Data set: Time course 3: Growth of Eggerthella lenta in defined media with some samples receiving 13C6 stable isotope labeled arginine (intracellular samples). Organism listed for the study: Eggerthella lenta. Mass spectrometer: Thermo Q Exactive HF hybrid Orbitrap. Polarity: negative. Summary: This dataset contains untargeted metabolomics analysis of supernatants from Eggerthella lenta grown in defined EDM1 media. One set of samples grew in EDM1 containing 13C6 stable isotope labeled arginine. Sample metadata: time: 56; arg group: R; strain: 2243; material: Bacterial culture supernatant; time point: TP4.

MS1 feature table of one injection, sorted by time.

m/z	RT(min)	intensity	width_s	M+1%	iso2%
112.964	4.22	3.5e4	11	-	-
301.769	4.22	3.2e4	8	-	-
113.009	4.22	3.0e4	14	-	-
277.758	4.22	2.7e4	6	-	-
267.874	4.22	2.7e4	47	-	-
208.058	4.22	2.3e4	7	-	-
229.815	4.22	1.9e4	8	-	-
146.971	4.22	1.3e4	15	-	-
216.818	4.22	1.3e4	22	-	-
258.830	4.23	1.7e5	8	7	91
176.817	4.23	1.4e5	9	-	-
254.016	4.23	1.2e5	11	10	-
180.813	4.23	9.1e4	10	-	-
235.806	4.23	7.2e4	8	-	-
222.765	4.23	6.1e4	6	-	-
224.763	4.23	6.0e4	6	-	-
204.792	4.23	5.9e4	9	-	-
208.787	4.23	3.9e4	8	-	-
305.013	4.23	3.7e4	13	-	-
220.767	4.23	2.8e4	7	-	-
299.772	4.23	2.5e4	9	-	-
226.997	4.23	2.4e4	11	-	-
182.811	4.23	1.9e4	11	-	-
241.758	4.23	1.8e4	8	-	-
303.767	4.23	1.6e4	8	-	-
256.834	4.23	1.5e4	7	-	-
279.756	4.23	1.5e4	5	-	-
270.944	4.23	1.2e4	12	-	-
91.000	4.26	2.2e4	16	-	-
112.981	4.26	1.5e4	12	-	-
173.009	4.26	1.2e4	10	-	-
228.994	4.31	1.3e4	19	-	-
190.975	4.33	2.0e4	12	-	-
241.828	4.33	1.4e4	14	-	-
212.063	4.33	1.4e4	23	-	-
159.066	4.33	1.3e4	20	-	-
130.051	4.34	1.2e5	26	-	-
190.880	4.34	2.3e4	20	-	-
330.194	4.34	2.1e4	23	-	-
146.906	4.34	2.0e4	20	-	-
157.872	4.34	1.4e4	16	-	-
189.810	4.34	1.3e4	53	-	-
356.829	4.36	1.3e4	16	-	-
447.135	4.37	5.1e4	6	25	-
91.019	4.38	5.1e4	13	-	-
146.941	4.38	2.3e4	9	-	-
214.890	4.39	1.4e4	10	-	-
893.586	4.42	1.4e4	8	-	-
212.087	4.42	1.4e4	14	-	-
89.009	4.42	1.2e4	21	-	-
292.896	4.43	8.9e4	46	-	-
265.877	4.43	7.1e4	83	-	-
140.986	4.43	5.4e4	6	-	-
100.905	4.43	1.4e4	16	-	-
194.897	4.43	1.4e4	5	-	-
202.929	4.45	4.5e4	38	-	-
326.037	4.45	3.0e4	29	-	-
214.820	4.45	2.7e4	7	-	-
146.971	4.45	2.0e4	11	-	-
212.017	4.45	2.0e4	7	-	-
194.082	4.45	1.9e4	54	-	-
252.916	4.45	1.9e4	68	-	-
241.967	4.45	1.6e4	14	-	-
251.060	4.45	1.3e4	37	-	-
210.868	4.45	1.3e4	70	-	-
189.906	4.45	1.2e4	23	-	-
188.895	4.46	3.2e4	62	-	-
242.900	4.46	2.9e4	48	-	-
200.039	4.46	2.4e4	7	-	-
243.932	4.46	2.0e4	25	-	-
294.897	4.46	1.8e4	13	-	-
185.926	4.46	1.6e4	22	-	-
190.918	4.46	1.4e4	6	-	-
282.915	4.46	1.3e4	14	-	-
89.026	4.47	1.3e4	9	-	-
192.900	4.49	3.2e4	26	-	-
212.134	4.49	2.2e4	16	-	-
186.906	4.49	1.4e4	43	-	-
134.047	4.53	1.0e5	17	-	-
214.939	4.54	2.9e4	19	-	-
190.978	4.54	2.5e4	19	-	-
146.971	4.54	2.2e4	20	-	-
241.970	4.54	1.5e4	14	-	-
219.919	4.56	3.3e4	27	-	-
112.965	4.56	3.1e4	20	-	-
213.917	4.56	3.1e4	43	-	-
112.988	4.56	2.8e4	4	-	-
91.007	4.56	2.4e4	16	-	-
348.859	4.56	2.0e4	46	-	-
188.888	4.56	1.7e4	40	-	-
90.988	4.57	4.9e4	11	-	-
103.920	4.57	4.5e4	58	-	-
214.824	4.57	3.0e4	7	-	-
190.889	4.57	2.6e4	40	-	-
212.020	4.57	2.2e4	16	-	-
244.897	4.57	2.1e4	37	-	-
187.815	4.57	2.0e4	13	-	-
241.832	4.57	1.6e4	6	-	-
184.890	4.57	1.5e4	40	-	-
171.066	4.58	1.4e5	7	10	-
